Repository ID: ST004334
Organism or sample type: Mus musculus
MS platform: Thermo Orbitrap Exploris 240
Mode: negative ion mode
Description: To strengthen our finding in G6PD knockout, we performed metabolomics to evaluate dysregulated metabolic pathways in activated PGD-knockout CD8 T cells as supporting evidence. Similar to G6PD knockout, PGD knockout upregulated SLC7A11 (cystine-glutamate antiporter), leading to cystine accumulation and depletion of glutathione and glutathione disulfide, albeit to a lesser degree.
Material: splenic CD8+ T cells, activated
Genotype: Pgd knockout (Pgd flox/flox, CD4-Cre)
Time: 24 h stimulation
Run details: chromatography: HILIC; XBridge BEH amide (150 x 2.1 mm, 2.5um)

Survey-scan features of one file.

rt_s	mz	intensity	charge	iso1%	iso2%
956	498.902	7.0e4	-	-	-
956	149.945	5.9e4	-	-	-
956	450.921	5.3e4	-	-	-
956	522.863	4.7e4	-	-	-
956	412.882	4.4e4	-	-	-
957	188.939	7.2e5	-	-	-
957	228.932	4.7e5	-	-	-
957	294.904	2.6e5	-	-	-
957	123.902	2.5e5	-	-	-
957	240.947	2.4e5	-	-	-
957	144.975	2.0e5	-	-	-
957	162.960	1.9e5	-	-	-
957	334.896	1.2e5	-	-	-
957	220.945	1.0e5	-	-	-
957	298.932	1.0e5	-	-	-
957	400.867	1.0e5	-	-	-
957	206.950	8.5e4	-	-	-
957	198.966	7.4e4	-	-	-
957	286.916	6.6e4	-	-	-
957	506.832	5.7e4	-	-	-
957	347.884	5.7e4	-	-	-
957	125.899	4.9e4	-	-	-
957	320.914	4.1e4	-	-	-
957	356.902	4.1e4	-	-	-
957	389.876	4.0e4	-	-	-
958	100.986	3.1e5	-	-	-
958	224.916	1.1e5	-	-	-
958	134.973	6.4e4	-	-	-
958	204.913	6.2e4	-	-	-
958	330.880	4.7e4	-	-	-
958	278.932	4.6e4	-	-	-
958	75.009	4.2e4	-	-	-
958	127.897	3.9e4	-	-	-
959	78.959	7.0e5	-	-	-
959	198.918	6.4e4	-	-	-
959	264.908	5.6e4	-	-	-
959	436.844	4.4e4	-	-	-
961	78.959	7.0e5	-	-	-
961	112.986	1.8e5	-	-	-
961	216.929	1.2e5	-	-	-
961	96.967	3.8e4	-	-	-
961	118.952	3.7e4	-	-	-
962	114.936	1.3e5	-	-	-
962	270.003	1.0e5	1	10	-
962	136.962	4.3e4	-	-	-
964	116.935	5.1e4	-	-	-
967	78.959	6.1e5	-	-	-
970	238.910	5.0e4	-	-	-
972	154.062	1.0e5	-	-	-
972	260.892	5.9e4	-	-	-
973	131.082	1.1e5	-	-	-
975	89.025	6.1e5	-	-	-
975	271.999	3.7e4	-	-	-
979	99.006	7.4e5	-	-	-
979	171.075	5.6e5	1	5	-
979	251.042	4.5e5	1	5	1
979	132.086	3.7e5	1	2	-
979	119.017	2.7e5	-	-	-
979	285.155	2.7e5	1	9	-
979	121.030	2.4e5	-	-	-
979	253.078	1.4e5	1	6	-
979	215.065	1.2e5	1	6	-
979	229.060	8.3e4	-	-	-
979	277.040	4.9e4	-	-	-
980	154.062	3.9e5	1	5	1
980	123.902	2.2e5	-	-	-
980	195.051	1.7e5	1	5	6
980	305.048	1.2e5	-	-	-
980	76.970	1.0e5	-	-	-
980	370.999	6.6e4	-	-	-
980	333.045	6.4e4	1	7	-
980	275.017	6.3e4	-	-	-
980	157.123	6.0e4	-	-	-
980	227.071	5.7e4	-	-	-
980	131.086	5.7e4	-	-	-
980	405.112	4.9e4	1	11	-
980	131.085	4.4e4	-	-	-
980	307.045	3.7e4	-	-	-
981	78.959	4.5e5	-	-	-
983	174.947	1.7e5	-	-	-
986	194.906	1.7e5	-	-	-
987	125.900	1.2e5	-	-	-
992	116.072	5.3e4	-	-	-
995	130.088	1.3e5	-	-	-
996	194.906	2.7e5	-	-	-
996	196.994	2.1e5	-	-	-
1001	179.038	1.1e5	-	-	-
1005	94.981	8.1e5	-	-	-
1005	112.986	1.3e5	-	-	-
1005	154.948	1.2e5	-	-	-
1007	194.906	3.5e5	-	-	-
1007	191.020	2.2e5	-	-	-
1014	89.025	6.6e5	-	-	-
1014	194.906	4.3e5	-	-	-
1016	191.020	3.2e5	-	-	-
1016	174.947	2.1e5	-	-	-
1019	155.002	4.3e5	-	-	-
1019	196.995	3.2e5	-	-	-
1019	154.948	1.8e5	-	-	-
1019	166.984	1.1e5	-	-	-
1020	154.062	2.2e5	-	-	-
1020	195.086	1.4e5	1	8	-
1020	156.078	1.1e5	1	8	-
1022	119.017	3.0e5	-	-	-
1022	78.959	2.8e5	-	-	-
1022	255.108	2.8e5	1	7	1
1022	195.086	2.1e5	1	5	-
1022	271.082	1.8e5	1	5	-
1022	201.026	1.8e5	-	-	-
1022	156.078	1.6e5	1	5	-
1022	293.064	1.3e5	1	6	-
1022	179.038	1.3e5	-	-	-
1022	114.936	8.5e4	-	-	-
1022	347.215	7.0e4	1	12	-
1022	221.031	6.0e4	1	6	-
1022	369.197	4.9e4	1	10	-
1024	155.002	4.6e5	-	-	-
1024	196.994	3.7e5	1	3	5
1024	232.925	1.2e5	-	-	-
1024	174.102	7.3e4	-	-	-
1025	145.098	3.2e5	-	-	-
1025	194.906	2.6e5	-	-	-
1025	121.030	2.5e5	-	-	-
1025	123.902	1.8e5	-	-	-
1025	112.986	1.6e5	-	-	-
1025	174.954	6.9e4	-	-	-
1026	173.100	4.1e4	-	-	-
1029	191.020	2.7e5	-	-	-
1029	154.062	2.0e5	-	-	-
1030	185.091	6.8e4	-	-	-
1031	155.002	4.4e5	-	-	-
1031	121.030	2.3e5	-	-	-
1031	319.064	2.1e5	1	3	5
1031	227.102	1.6e5	1	6	-
1031	265.057	9.0e4	1	5	-
1031	241.086	3.9e4	-	-	-
1034	131.083	6.1e5	-	-	-
1037	194.906	3.7e5	-	-	-
1037	178.973	1.8e5	-	-	-
1041	174.947	2.7e5	-	-	-
1042	155.002	4.2e5	-	-	-
1045	178.973	1.9e5	-	-	-
1048	194.906	6.0e5	-	-	-
1048	174.947	3.2e5	-	-	-
1052	191.020	7.9e5	-	-	-
1052	174.947	3.9e5	-	-	-
1052	234.914	1.4e5	-	-	-
1054	131.083	2.7e5	-	-	-
1054	78.959	1.5e5	-	-	-
1055	89.025	5.8e5	-	-	-
1055	99.006	1.9e5	-	-	-
1058	131.083	2.1e5	-	-	-
1058	208.935	6.2e4	-	-	-
1060	234.914	2.5e5	-	-	-
1060	178.973	2.0e5	-	-	-
1061	123.902	2.0e5	-	-	-
1061	78.959	1.7e5	-	-	-
1063	125.900	1.4e5	-	-	-
1064	238.878	3.8e4	-	-	-
1066	234.914	3.6e5	-	-	-
1066	78.959	1.6e5	-	-	-
1067	194.906	7.5e5	-	-	-
1067	99.006	1.8e5	-	-	-
1069	155.002	4.1e5	-	-	-
1069	132.030	7.7e4	-	-	-
1070	89.025	5.8e5	-	-	-
1070	236.879	4.3e4	-	-	-
1072	178.973	2.0e5	1	2	-
1073	194.906	8.1e5	-	-	-
1073	234.914	4.8e5	-	-	-
1073	194.947	1.8e5	-	-	-
1075	314.906	3.7e4	-	-	-
1080	194.946	1.9e5	-	-	-
1081	234.914	5.3e5	-	-	-
1085	114.936	6.8e4	-	-	-
1087	192.023	8.4e4	-	-	-
1088	176.936	1.4e5	-	-	-
1090	89.025	6.1e5	-	-	-
1092	155.002	4.1e5	-	-	-
1092	121.030	2.2e5	-	-	-
1092	119.017	1.9e5	-	-	-
1094	234.914	6.3e5	-	-	-
1094	194.946	2.1e5	-	-	-
1097	121.030	2.1e5	-	-	-
1106	234.914	7.0e5	-	-	-
1110	155.002	4.2e5	-	-	-
1110	194.946	2.2e5	-	-	-
1110	196.895	2.2e5	-	-	-
1110	114.936	4.6e4	-	-	-
1114	176.936	1.5e5	-	-	-
1117	234.914	7.5e5	-	-	-
1117	89.025	5.5e5	-	-	-
1117	201.026	1.8e5	-	-	-
1121	121.030	1.9e5	-	-	-
1123	89.024	5.9e5	-	-	-
1125	155.002	4.3e5	-	-	-
1126	141.017	6.6e5	-	-	-
1132	234.914	8.0e5	-	-	-
1132	194.946	2.2e5	-	-	-
1141	141.017	5.9e5	-	-	-
1143	155.002	4.3e5	-	-	-
1143	201.026	1.9e5	-	-	-
1147	89.025	5.3e5	-	-	-
1154	234.914	8.7e5	-	-	-
1156	155.002	4.3e5	-	-	-
1169	121.030	1.9e5	-	-	-
1175	141.017	4.7e5	-	-	-
1177	155.002	4.3e5	-	-	-
1192	155.002	4.4e5	-	-	-
1192	141.017	4.0e5	-	-	-
1197	121.030	1.8e5	-	-	-
